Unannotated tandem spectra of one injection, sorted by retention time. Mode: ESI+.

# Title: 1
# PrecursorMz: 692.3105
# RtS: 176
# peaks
148.0618;442
159.0750;484
173.1274;1000
187.0703;311
201.1217;701
202.1232;337
231.0993;416
249.1107;454
274.1014;685
299.1283;354
327.1325;287
345.1401;333
355.1655;307
369.1844;283
387.1839;653
444.2084;329
474.1849;307
492.1939;313
493.1989;307
545.2594;291
674.2935;319
692.3063;576

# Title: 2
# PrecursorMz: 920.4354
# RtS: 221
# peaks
169.1307;193
204.0924;157
293.1127;173
326.1720;149
348.1931;177
359.1537;153
368.1938;213
398.1725;171
399.1908;157
461.2742;243
478.2661;159
482.2696;167
489.2532;173
498.2102;205
515.2452;1000
516.2440;323
517.2476;225
628.3305;458
629.3267;211
917.4727;217
918.3856;237
920.4370;631

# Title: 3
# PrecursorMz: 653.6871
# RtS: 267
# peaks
132.1043;138
136.0731;168
137.0808;199
142.1233;190
187.1437;233
215.1344;371
216.1459;140
217.1330;153
227.1749;169
260.1991;181
263.1372;1000
264.1455;184
277.1208;155
279.1298;169
343.6640;169
374.1669;141
394.1414;156
427.2091;143
468.6681;155
481.2747;209
486.2862;328
552.2072;143

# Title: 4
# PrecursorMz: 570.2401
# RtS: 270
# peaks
110.0761;257
126.0746;126
132.0999;192
146.1195;153
159.0726;191
181.9792;184
183.1488;119
187.1413;156
199.1807;227
211.1529;166
227.1739;287
229.1528;235
241.1250;128
243.1658;209
325.1812;121
460.2592;197
496.2761;124
502.1680;128
552.2258;260
553.2410;144
554.2419;124
570.2405;1000

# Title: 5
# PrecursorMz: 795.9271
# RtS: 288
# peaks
106.9695;131
263.1382;240
355.2433;144
419.2196;131
462.2682;1000
463.2640;358
480.2798;751
482.2790;324
498.2842;590
499.2906;350
505.3170;178
514.3073;152
516.2968;491
517.3024;159
518.2965;135
532.3091;641
533.3141;382
538.2781;659
538.3316;230
539.2750;240
560.2706;165
737.3387;137

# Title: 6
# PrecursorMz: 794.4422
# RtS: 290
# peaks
120.0792;168
171.1101;140
227.1658;149
249.1208;231
263.1382;1000
264.1404;231
272.1589;149
317.1813;217
337.2522;198
391.2328;137
401.2206;177
419.2270;575
462.2653;429
502.2687;131
504.3154;672
514.2998;229
520.2787;132
532.3104;551
532.3698;182
533.3179;255
534.3014;148
538.2752;251

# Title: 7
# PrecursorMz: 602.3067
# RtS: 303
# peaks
92.0522;120
103.0525;115
110.0724;107
120.0797;166
138.0651;113
159.0916;123
163.0748;116
185.1304;106
187.0748;134
205.0794;132
209.1446;111
235.1162;100
236.1171;166
246.1455;102
363.1475;122
385.1543;115
446.2225;123
480.6786;107
489.2982;100
510.1918;115
600.3297;211
602.3044;1000

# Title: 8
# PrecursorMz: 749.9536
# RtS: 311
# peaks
126.0165;44
236.1147;44
303.2358;47
339.2658;43
340.2132;41
364.1402;61
464.2816;1000
464.3640;41
465.2863;184
466.2447;45
466.2861;90
475.8179;43
482.2946;181
483.2945;118
500.3047;78
501.3019;62
503.2421;43
503.3001;41
522.2772;71
535.2404;44
610.3055;41
646.3474;43

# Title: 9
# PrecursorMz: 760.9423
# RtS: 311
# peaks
175.1475;112
215.1433;133
227.0960;123
345.1807;194
418.1900;135
425.8836;113
462.2700;123
464.2819;1000
465.2899;233
465.3867;127
467.2969;137
470.2925;115
482.2933;210
484.3197;123
500.3024;206
504.2654;190
510.7751;142
522.2856;889
523.2957;163
524.3065;152
529.3013;113
554.3088;123

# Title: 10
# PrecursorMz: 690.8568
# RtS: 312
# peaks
86.0945;192
86.1111;189
102.0581;241
169.0871;198
221.1276;501
227.1016;524
249.1237;1000
260.1939;192
320.1630;834
340.6570;189
435.2556;195
441.2396;226
538.2506;186
543.2684;203
545.8336;192
593.8108;186
601.6938;189
611.2642;189
611.3281;218
633.3302;186
661.8284;189
684.8434;195

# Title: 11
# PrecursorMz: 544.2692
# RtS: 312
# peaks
100.1333;108
126.0256;103
137.0789;110
138.0651;102
142.0810;110
171.1171;182
216.2676;111
225.1712;146
237.1629;168
242.0151;105
249.1549;110
253.1937;132
267.2050;129
279.2119;174
357.1794;102
365.2866;122
376.3148;121
411.3342;99
520.2395;124
539.2490;100
542.2452;116
544.2702;1000

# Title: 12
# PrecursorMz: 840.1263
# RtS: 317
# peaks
86.0944;120
205.0906;120
216.1416;110
221.1000;168
227.1739;135
231.1340;112
279.1335;210
289.1385;151
360.1644;118
431.2752;1000
432.2783;268
433.2816;135
439.3371;120
541.4022;145
555.2956;114
556.2387;120
559.2997;122
578.3674;135
685.3229;118
747.2222;139
767.4461;168
806.9017;114

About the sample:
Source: Mus musculus
Mass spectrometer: maXis
Study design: Untargeted metabolomics of duodenum tissue from germ-free and specific-pathogen-free mice to see how the gut microbiota shapes the small-intestine metabolome, including bile acids. Several animals per group, with QC mixes and blanks.
Method: C18 reverse phase, ESI positive, maXis impact HD
Genotype: germ free
Extract: methanol-water (7:3)
Material: duodenum tissue
Data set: GF vs. SPF Mouse Duodenum
Keywords: duodenum, bile acid, mice
Accession: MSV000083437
